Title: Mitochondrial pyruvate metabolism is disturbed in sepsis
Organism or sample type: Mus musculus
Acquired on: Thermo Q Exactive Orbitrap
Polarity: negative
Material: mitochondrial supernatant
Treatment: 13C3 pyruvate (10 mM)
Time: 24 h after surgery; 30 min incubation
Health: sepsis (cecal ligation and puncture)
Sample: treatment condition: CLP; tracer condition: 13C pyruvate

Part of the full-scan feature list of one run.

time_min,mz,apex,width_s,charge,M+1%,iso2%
26.59,127.001,5.2e6,32,-,-,-
26.59,308.146,1.6e6,41,-,-,-
26.59,320.179,1.1e6,21,-,-,-
26.59,99.009,1.1e6,183,-,-,-
26.59,325.200,1.0e6,17,-,-,-
26.59,636.459,6.5e5,11,-,-,-
26.59,435.247,5.2e5,18,-,-,-
26.59,259.181,5.1e5,19,-,-,-
26.59,631.481,4.9e5,13,-,-,-
26.59,430.268,3.6e5,9,-,-,-
26.59,267.207,3.5e5,3,-,-,-
26.59,134.025,3.5e5,4,-,-,-
26.60,698.541,1.4e6,12,-,-,-
26.60,253.167,7.6e5,15,-,-,-
26.60,241.191,6.8e5,19,-,-,-
26.60,183.027,5.1e5,33,-,-,-
26.60,358.161,4.5e5,9,-,-,-
26.60,117.925,3.6e5,77,-,-,-
26.61,276.159,8.6e6,13,-,-,-
26.61,702.517,8.4e5,11,-,-,-
26.61,319.186,6.5e5,20,-,-,-
26.61,576.421,4.8e5,17,-,-,-
26.61,283.201,3.9e5,17,-,-,-
26.61,124.040,3.9e5,203,-,-,-
26.61,563.407,3.5e5,11,-,-,-
26.62,480.216,5.5e5,15,-,-,-
26.62,285.189,3.4e5,28,-,-,-
26.63,629.464,1.0e6,13,-,-,-
26.63,97.029,3.7e5,90,-,-,-
26.64,199.145,6.5e6,17,1,11,-
26.64,349.267,5.9e6,15,-,-,-
26.64,283.210,3.4e6,27,-,-,-
26.64,211.153,2.6e6,18,-,-,-
26.64,277.163,1.5e6,12,-,-,-
26.64,316.248,1.5e6,15,-,-,-
26.64,227.165,1.3e6,15,-,-,-
26.64,320.221,8.9e5,41,-,-,-
26.64,256.227,7.4e5,17,-,-,-
26.64,510.363,6.8e5,21,-,-,-
26.64,232.170,3.9e5,9,-,-,-
26.65,259.136,6.2e5,18,-,-,-
26.65,209.137,3.6e5,22,-,-,-
26.66,595.506,5.1e5,18,-,-,-
26.66,347.232,5.1e5,86,-,-,-
26.67,318.182,3.5e6,22,-,-,-
26.67,575.418,1.4e6,18,-,-,-
26.67,328.222,1.1e6,14,-,-,-
26.67,384.240,5.3e5,13,-,-,-
26.67,344.233,4.5e5,13,-,-,-
26.67,630.468,4.3e5,11,-,-,-
26.67,340.247,3.9e5,17,-,-,-
26.67,307.201,3.6e5,9,-,-,-
26.67,377.274,3.6e5,16,-,-,-
26.67,703.520,3.4e5,8,-,-,-
26.67,380.206,3.3e5,17,-,-,-
26.68,355.258,4.0e6,46,1,22,-
26.68,697.538,2.7e6,13,-,-,-
26.68,373.269,1.1e6,26,1,23,-
26.68,350.270,6.4e5,14,-,-,-
26.68,158.127,3.5e5,11,-,-,-
26.68,396.238,3.2e5,17,-,-,-
26.69,208.134,2.9e6,53,-,-,-
26.69,300.217,2.4e6,22,1,20,-
26.69,222.149,1.8e6,28,-,-,-
26.69,132.942,6.1e5,172,-,-,-
26.69,112.002,3.2e5,4,-,-,-
26.70,201.025,3.4e5,12,-,-,-
26.72,398.253,6.3e5,46,-,-,-
26.72,257.194,3.7e5,13,-,-,-
26.73,306.206,5.2e6,13,1,20,-
26.73,356.242,7.7e5,33,-,-,-
26.73,169.012,6.2e5,60,-,-,-
26.73,508.375,3.8e5,14,-,-,-
26.74,266.212,4.8e6,19,-,-,-
26.74,317.198,1.3e6,18,-,-,-
26.74,382.222,5.2e5,130,-,-,-
26.74,359.225,5.0e5,49,-,-,-
26.74,411.260,3.3e5,12,-,-,-
26.74,226.108,3.2e5,12,-,-,-
26.74,223.157,3.2e5,4,-,-,-
26.75,409.269,1.1e6,14,-,-,-
26.75,436.281,3.4e5,14,-,-,-
26.75,343.249,3.3e5,11,-,-,-
26.75,319.201,3.3e5,12,-,-,-
26.75,128.108,2.4e6,23,-,-,-
26.75,209.066,3.2e5,6,-,-,-
26.76,200.165,1.9e6,26,-,-,-
26.76,380.243,6.0e5,18,-,-,-
26.76,211.181,3.7e5,19,-,-,-
26.77,251.176,3.7e5,17,-,-,-
26.78,260.186,9.1e5,24,-,-,-
26.78,394.292,5.4e5,17,-,-,-
26.80,326.232,7.9e6,25,-,-,-
26.80,302.188,7.4e5,20,-,-,-
26.80,271.202,5.3e5,18,-,-,-
26.81,358.221,2.5e6,38,-,-,-
26.81,319.195,4.4e5,16,-,-,-
26.82,342.299,4.0e6,25,1,24,-
26.82,511.375,3.2e5,10,-,-,-
26.83,267.215,8.4e5,18,-,-,-
